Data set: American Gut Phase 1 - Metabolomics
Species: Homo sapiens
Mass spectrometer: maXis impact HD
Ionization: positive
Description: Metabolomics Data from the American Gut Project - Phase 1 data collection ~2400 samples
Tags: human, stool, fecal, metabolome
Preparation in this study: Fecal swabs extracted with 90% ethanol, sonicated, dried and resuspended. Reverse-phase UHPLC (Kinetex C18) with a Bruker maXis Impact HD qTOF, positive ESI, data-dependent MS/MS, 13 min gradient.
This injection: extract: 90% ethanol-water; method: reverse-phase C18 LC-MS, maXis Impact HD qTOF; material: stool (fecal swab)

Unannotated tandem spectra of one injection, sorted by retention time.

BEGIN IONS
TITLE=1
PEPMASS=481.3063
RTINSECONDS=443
481.3081 999
283.2622 638
479.3396 166
284.2648 106
89.0610 82
133.0841 61
95.0864 42
447.2183 38
239.2349 37
345.1946 33
177.1090 32
444.9197 28
452.2422 27
END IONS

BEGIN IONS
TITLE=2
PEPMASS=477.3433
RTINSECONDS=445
255.2309 999
256.2348 184
117.0524 110
257.2375 60
283.2578 56
357.3019 47
295.2598 46
END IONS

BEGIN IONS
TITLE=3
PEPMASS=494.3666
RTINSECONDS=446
255.2321 999
309.2762 333
256.2309 201
133.0871 185
494.3739 156
155.0994 118
221.1406 83
177.1084 62
310.2747 55
102.0687 42
107.0844 42
221.1897 42
157.1287 40
253.2073 40
END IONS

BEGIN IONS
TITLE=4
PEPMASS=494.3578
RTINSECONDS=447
255.2310 999
309.2755 454
89.0610 190
133.0853 164
256.2332 156
283.2667 101
177.1087 87
310.2827 77
265.2464 62
123.1175 47
END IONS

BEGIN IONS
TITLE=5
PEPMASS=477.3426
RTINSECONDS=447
255.2298 999
256.2368 399
283.2626 108
80.0569 84
284.2666 82
117.0551 79
129.8542 76
268.2188 59
161.0763 54
436.0599 52
99.0801 51
132.0959 49
372.2798 47
417.7785 47
419.2244 47
87.0451 44
112.9344 44
END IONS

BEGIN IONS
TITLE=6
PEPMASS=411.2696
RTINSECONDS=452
411.2716 999
163.1529 168
151.0812 98
230.0994 98
369.3377 98
296.2602 92
356.2772 92
89.0607 89
382.3274 76
156.1383 70
191.1080 70
95.0885 67
395.3206 67
397.3555 67
409.2374 61
293.2794 58
225.1813 52
END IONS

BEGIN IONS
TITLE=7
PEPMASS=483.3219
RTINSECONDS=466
481.3503 999
483.3291 345
END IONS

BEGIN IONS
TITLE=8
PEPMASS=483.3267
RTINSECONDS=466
481.3504 999
483.3293 259
END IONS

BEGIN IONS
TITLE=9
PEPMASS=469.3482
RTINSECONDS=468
469.3514 999
466.3251 159
467.5339 137
466.5342 107
95.0834 89
289.2921 85
83.0877 72
406.2962 66
192.1826 64
349.3062 55
333.1942 52
211.1147 46
211.2063 45
328.8243 45
467.3365 45
374.0190 40
135.0922 35
207.2156 34
END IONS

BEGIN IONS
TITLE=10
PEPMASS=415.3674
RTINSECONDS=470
151.0760 999
191.1037 208
205.1179 102
177.0943 100
309.2915 100
415.3705 92
177.1118 81
155.0878 75
413.3523 71
123.0816 69
125.0970 69
163.1078 61
396.3457 59
151.1496 55
399.3187 55
354.3481 51
239.2461 49
267.1721 49
END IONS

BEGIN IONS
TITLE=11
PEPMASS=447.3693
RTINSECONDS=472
297.2773 999
298.2834 319
445.2374 120
123.1106 51
171.1331 44
89.0592 43
END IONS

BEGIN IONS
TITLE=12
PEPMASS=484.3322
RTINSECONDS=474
311.2932 999
312.2956 235
133.0853 96
267.2687 61
313.2981 49
481.2672 47
89.0597 44
END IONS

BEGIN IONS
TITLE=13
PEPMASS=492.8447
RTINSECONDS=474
311.2938 999
133.0857 188
312.2976 135
177.1129 114
89.0602 93
221.1399 44
END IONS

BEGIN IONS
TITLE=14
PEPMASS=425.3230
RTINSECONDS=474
425.3248 999
95.0852 114
409.3612 106
423.3589 80
89.0620 70
135.1173 66
87.0399 61
289.2676 59
304.2067 57
204.1905 55
163.1084 53
214.0897 53
408.3793 53
137.1203 51
175.1454 49
217.1425 49
295.0269 49
388.1619 49
END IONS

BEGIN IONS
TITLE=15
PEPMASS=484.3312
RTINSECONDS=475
311.2942 999
312.2975 153
89.0596 76
133.0848 70
267.2676 61
166.0880 60
END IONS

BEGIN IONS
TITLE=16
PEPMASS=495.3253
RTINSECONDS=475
311.2940 999
495.3241 833
133.0852 281
312.2962 195
89.0596 176
177.1110 146
87.0443 50
END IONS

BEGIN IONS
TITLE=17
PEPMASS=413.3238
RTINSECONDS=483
311.2955 999
413.3273 271
312.2950 105
283.2674 100
313.3005 75
343.7112 75
119.0807 66
191.8743 66
289.2497 62
293.1823 62
325.3159 58
411.4784 58
365.7227 55
109.0998 53
366.3296 53
396.4187 53
95.0855 49
175.0938 49
END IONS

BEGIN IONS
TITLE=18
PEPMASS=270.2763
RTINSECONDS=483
270.2756 999
212.1998 50
END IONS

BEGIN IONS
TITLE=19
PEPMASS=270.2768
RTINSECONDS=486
270.2804 999
84.0841 69
222.0177 57
97.1023 49
95.0490 45
155.9753 42
97.0635 39
230.2534 30
END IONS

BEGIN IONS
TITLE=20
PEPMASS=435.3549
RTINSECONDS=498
98.9834 999
267.1807 103
194.9951 71
268.1880 60
121.1049 59
159.1196 59
249.9744 59
116.9767 54
85.1025 51
267.0913 51
395.3417 46
116.9917 41
END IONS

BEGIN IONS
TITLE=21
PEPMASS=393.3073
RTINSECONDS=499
149.0184 999
391.2950 903
174.1419 741
314.9516 564
343.3386 548
247.2427 532
375.3637 532
139.0039 484
179.1781 484
231.2080 484
227.1976 467
233.2228 451
301.2611 435
346.9637 435
250.1006 387
343.2960 371
376.1609 354
217.1894 322
END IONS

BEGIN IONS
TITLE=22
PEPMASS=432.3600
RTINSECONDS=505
191.1057 999
432.3592 793
164.0827 406
192.1076 189
98.9833 168
189.0896 151
151.0769 146
414.3536 103
163.1085 94
152.0845 91
176.0837 79
231.1442 52
190.1007 51
150.0663 50
149.1301 48
270.8047 47
415.3551 47
135.0788 43
END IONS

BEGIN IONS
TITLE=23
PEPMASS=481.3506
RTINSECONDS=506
481.3536 999
459.7993 87
193.2013 74
269.1735 74
365.3086 72
99.0449 69
134.0949 62
171.0304 62
199.1636 57
318.3260 57
324.8297 57
383.3081 55
87.0405 52
214.2564 52
479.3615 52
465.2918 50
313.3077 47
348.2155 47
END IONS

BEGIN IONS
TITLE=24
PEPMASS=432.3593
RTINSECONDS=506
191.1066 999
432.3593 828
164.0842 388
189.0899 153
192.1108 137
98.9831 131
152.0826 103
325.3084 98
414.3483 84
151.0745 73
165.0893 53
135.0811 49
163.0756 43
190.0980 43
END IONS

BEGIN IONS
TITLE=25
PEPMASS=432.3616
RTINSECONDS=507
432.3568 999
191.1051 884
98.9840 277
192.1082 234
164.0828 217
152.0820 133
414.3487 87
189.0944 78
430.3202 78
135.0816 75
203.1037 74
176.0819 71
152.0654 68
151.0758 66
325.3070 63
165.0527 58
198.9976 49
153.0873 48
END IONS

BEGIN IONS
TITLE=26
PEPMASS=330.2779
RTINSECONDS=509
330.2787 999
147.9159 93
300.3065 88
328.3318 88
196.8627 83
249.9070 83
300.2315 83
314.2464 77
199.1690 75
204.0739 75
312.3335 69
245.1765 67
149.1317 48
328.1987 43
END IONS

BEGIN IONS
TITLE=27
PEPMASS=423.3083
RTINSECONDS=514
423.3084 999
421.3470 63
151.0956 53
421.3746 52
127.1498 41
213.0548 35
203.1203 34
223.1147 30
201.1302 29
377.2478 28
167.1801 27
173.1308 27
421.2589 27
81.0705 25
87.0408 25
193.1773 25
381.3064 22
348.1394 21
END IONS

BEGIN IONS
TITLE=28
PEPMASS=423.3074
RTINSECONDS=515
423.3070 999
227.2031 112
421.3356 108
133.0864 71
123.1198 70
242.1644 51
365.8576 49
227.1551 48
81.0694 46
167.0687 44
239.1462 44
264.0959 42
88.0464 39
371.3576 39
136.1170 37
388.3704 37
216.1338 33
363.2291 31
END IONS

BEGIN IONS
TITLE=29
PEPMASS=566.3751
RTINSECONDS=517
227.1992 999
566.3738 846
311.2980 173
309.2775 172
228.2022 155
282.2784 153
564.3926 116
564.4639 83
283.2671 81
310.3141 73
255.2284 72
117.0892 66
103.0407 61
327.3358 60
85.1009 54
171.1139 52
245.2184 52
89.0614 51
END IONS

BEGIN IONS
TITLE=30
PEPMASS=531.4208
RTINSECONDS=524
199.1681 999
227.1988 752
311.2943 501
228.2056 251
117.0911 189
312.3016 131
171.1399 109
200.1774 108
176.1394 76
233.1741 68
118.0935 59
508.3054 56
528.4159 44
END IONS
